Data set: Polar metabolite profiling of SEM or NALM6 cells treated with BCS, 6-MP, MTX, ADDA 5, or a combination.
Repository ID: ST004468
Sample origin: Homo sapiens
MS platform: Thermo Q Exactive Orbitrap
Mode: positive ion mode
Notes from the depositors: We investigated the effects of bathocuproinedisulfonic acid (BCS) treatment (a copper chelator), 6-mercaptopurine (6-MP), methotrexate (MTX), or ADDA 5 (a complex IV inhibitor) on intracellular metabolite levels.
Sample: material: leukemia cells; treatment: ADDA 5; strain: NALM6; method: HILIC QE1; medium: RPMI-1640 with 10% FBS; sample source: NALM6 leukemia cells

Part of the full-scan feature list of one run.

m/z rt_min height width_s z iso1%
237.184 2.04 3.7e5 11 - -
240.195 2.04 3.7e5 8 - -
378.986 2.04 3.6e5 10 - -
223.169 2.04 3.5e5 11 - -
550.350 2.04 3.3e5 11 - -
78.174 2.04 3.2e5 16 - -
278.094 2.04 3.2e5 6 - -
473.082 2.04 3.1e5 10 - -
115.075 2.04 2.8e5 10 - -
241.179 2.04 2.8e5 8 - -
410.373 2.04 2.7e5 27 - -
526.291 2.04 2.6e5 11 - -
322.294 2.04 2.4e5 8 - -
255.158 2.04 2.4e5 8 - -
208.169 2.06 6.4e5 10 - -
293.195 2.06 6.0e5 10 - -
675.541 2.06 5.6e5 19 - -
195.138 2.06 5.1e5 14 - -
279.179 2.06 5.0e5 6 - -
356.014 2.06 4.9e5 8 - -
163.148 2.06 4.9e5 10 - -
352.131 2.06 4.6e5 13 - -
273.253 2.06 4.4e5 11 - -
269.138 2.06 4.4e5 10 - -
354.336 2.06 4.4e5 18 - -
326.253 2.06 4.3e5 8 - -
297.134 2.06 4.3e5 58 - -
384.295 2.06 4.0e5 8 - -
211.169 2.06 3.8e5 16 - -
272.221 2.06 3.8e5 11 - -
227.164 2.06 3.7e5 6 - -
689.557 2.06 3.7e5 21 - -
294.227 2.06 3.7e5 10 - -
755.539 2.06 3.6e5 32 - -
122.071 2.06 3.5e5 56 - -
312.325 2.06 3.2e5 13 - -
288.253 2.06 3.0e5 10 - -
105.033 2.06 2.9e5 10 - -
300.216 2.06 2.7e5 16 - -
485.357 2.06 2.7e5 6 - -
181.122 2.06 2.6e5 13 - -
776.578 2.06 2.6e5 13 - -
568.338 2.06 2.5e5 11 - -
445.176 2.06 2.5e5 80 - -
103.086 2.06 2.4e5 21 - -
305.268 2.06 2.2e5 8 - -
314.195 2.06 2.0e5 19 - -
117.066 2.06 1.9e5 77 - -
82.052 2.09 6.0e5 22 - -
193.158 2.09 5.8e5 14 - -
482.322 2.09 4.7e5 10 - -
85.076 2.09 4.5e5 13 - -
181.158 2.09 4.5e5 10 - -
276.195 2.09 3.7e5 18 - -
163.097 2.09 3.6e5 11 - -
167.106 2.09 3.3e5 14 - -
211.132 2.09 3.1e5 11 - -
175.148 2.09 3.0e5 10 - -
225.148 2.09 2.9e5 11 - -
778.571 2.09 2.8e5 14 - -
147.080 2.09 2.2e5 22 - -
242.211 2.09 2.1e5 8 - -
344.279 2.09 2.0e5 8 - -
564.357 2.12 4.6e5 6 - -
112.087 2.12 2.8e5 30 - -
112.075 2.12 2.8e5 72 - -
580.471 2.12 2.8e5 29 - -
102.055 2.12 2.1e5 11 - -
217.106 2.14 5.3e5 6 - -
427.095 2.14 4.7e5 6 - -
184.169 2.14 4.7e5 6 - -
403.267 2.14 4.4e5 21 - -
328.109 2.14 4.4e5 21 - -
310.110 2.14 4.3e5 29 - -
135.116 2.14 4.2e5 8 - -
200.164 2.14 4.2e5 10 - -
234.148 2.14 4.0e5 10 - -
260.185 2.14 4.0e5 14 - -
371.323 2.14 3.8e5 13 - -
414.280 2.14 3.7e5 10 - -
294.115 2.14 3.6e5 19 - -
401.340 2.14 3.5e5 19 - -
608.384 2.14 3.4e5 6 - -
829.468 2.14 3.1e5 11 - -
193.122 2.14 3.0e5 16 - -
356.167 2.14 2.9e5 51 - -
286.248 2.14 2.9e5 8 - -
461.358 2.14 2.8e5 56 - -
92.818 2.14 2.7e5 11 - -
228.232 2.14 2.6e5 27 - -
235.169 2.14 2.4e5 10 - -
374.362 2.14 2.4e5 32 - -
354.226 2.14 2.3e5 19 - -
815.694 2.14 2.2e5 34 - -
197.153 2.14 2.2e5 8 - -
428.384 2.14 2.0e5 53 - -
163.133 2.17 5.9e5 6 - -
219.056 2.17 5.4e5 18 - -
258.169 2.17 4.8e5 14 - -
225.196 2.17 4.6e5 16 - -
119.085 2.17 4.4e5 40 - -
395.994 2.17 4.2e5 16 - -
366.242 2.17 4.2e5 14 - -
236.127 2.17 3.7e5 10 - -
153.091 2.17 3.5e5 10 - -
240.159 2.17 3.5e5 8 - -
91.724 2.17 2.5e5 10 - -
730.570 2.17 2.4e5 32 - -
431.383 2.17 2.3e5 37 - -
120.102 2.17 2.3e5 45 - -
228.159 2.17 1.9e5 11 - -
239.138 2.22 3.4e5 50 - -
287.232 2.22 3.3e5 10 - -
367.005 2.22 2.9e5 5 - -
370.332 2.22 1.9e5 11 - -
102.091 2.22 1.9e5 51 - -
110.071 2.22 1.4e5 10 - -
370.462 2.25 6.5e5 8 - -
284.206 2.25 6.1e5 13 - -
180.101 2.25 5.1e5 13 - -
382.237 2.25 4.7e5 19 - -
223.153 2.25 4.2e5 8 - -
420.274 2.25 3.9e5 11 - -
328.232 2.25 3.8e5 5 - -
370.353 2.25 3.3e5 15 - -
489.089 2.25 2.4e5 15 - -
120.080 2.25 2.3e5 10 - -
158.117 2.25 1.6e5 47 - -
179.092 2.28 5.5e5 19 - -
124.095 2.28 3.2e5 16 - -
124.077 2.28 2.4e5 26 - -
164.066 2.30 1.9e5 40 - -
859.601 2.30 1.5e5 18 - -
172.133 2.33 4.4e5 35 - -
535.021 2.33 4.3e5 11 - -
400.247 2.33 4.1e5 19 - -
325.970 2.33 3.4e5 10 - -
179.063 2.33 2.3e5 47 - -
795.570 2.33 1.8e5 11 - -
798.632 2.33 1.7e5 23 - -
87.510 2.33 1.3e5 11 - -
299.032 2.36 1.4e5 8 - -
325.102 2.38 3.5e5 14 - -
158.096 2.38 3.5e5 27 - -
238.082 2.38 3.0e5 10 - -
156.138 2.38 2.8e5 24 - -
211.045 2.38 2.3e5 11 - -
290.093 2.38 2.2e5 8 - -
370.468 2.38 1.9e5 10 - -
157.133 2.38 1.8e5 23 - -
378.021 2.38 1.5e5 11 - -
484.253 2.38 1.5e5 11 - -
208.111 2.38 1.4e5 10 - -
194.081 2.38 1.4e5 19 - -
124.063 2.38 1.4e5 11 - -
234.076 2.38 1.4e5 45 - -
73.076 2.38 9.4e4 11 - -
174.148 2.41 6.4e5 11 - -
250.118 2.41 5.3e5 13 - -
208.015 2.41 5.2e5 13 - -
386.976 2.41 3.5e5 18 - -
396.198 2.41 3.4e5 77 - -
142.122 2.41 3.0e5 37 - -
274.273 2.41 2.9e5 18 - -
136.075 2.41 2.6e5 8 - -
177.112 2.41 2.5e5 16 - -
288.289 2.41 2.5e5 21 - -
217.104 2.41 2.4e5 10 - -
151.086 2.41 2.4e5 10 - -
338.157 2.41 2.1e5 77 - -
137.059 2.41 2.1e5 13 - -
124.124 2.41 2.0e5 11 - -
270.115 2.41 1.9e5 37 - -
300.289 2.41 1.9e5 13 - -
178.159 2.41 1.4e5 26 - -
184.180 2.41 1.3e5 19 - -
166.086 2.41 1.2e5 21 - -
142.086 2.41 1.2e5 39 - -
84.044 2.41 1.1e5 32 - -
150.026 2.41 1.0e5 37 - -
212.149 2.44 4.4e5 13 - -
681.482 2.44 2.2e5 19 - -
820.618 2.44 1.4e5 39 - -
776.555 2.44 1.3e5 16 - -
282.278 2.44 8.8e4 14 - -
240.180 2.46 6.0e5 13 - -
170.117 2.46 4.6e5 31 - -
461.206 2.46 3.9e5 151 - -
156.080 2.46 3.3e5 11 - -
188.128 2.46 3.0e5 37 - -
159.112 2.46 2.4e5 77 - -
708.510 2.46 2.1e5 34 - -
210.012 2.46 1.6e5 13 - -
354.151 2.46 1.5e5 14 - -
290.240 2.46 1.4e5 179 - -
132.102 2.46 1.3e5 8 - -
174.112 2.46 1.3e5 11 - -
227.175 2.49 3.6e5 14 - -
355.113 2.49 3.5e5 14 - -
197.044 2.49 2.6e5 16 - -
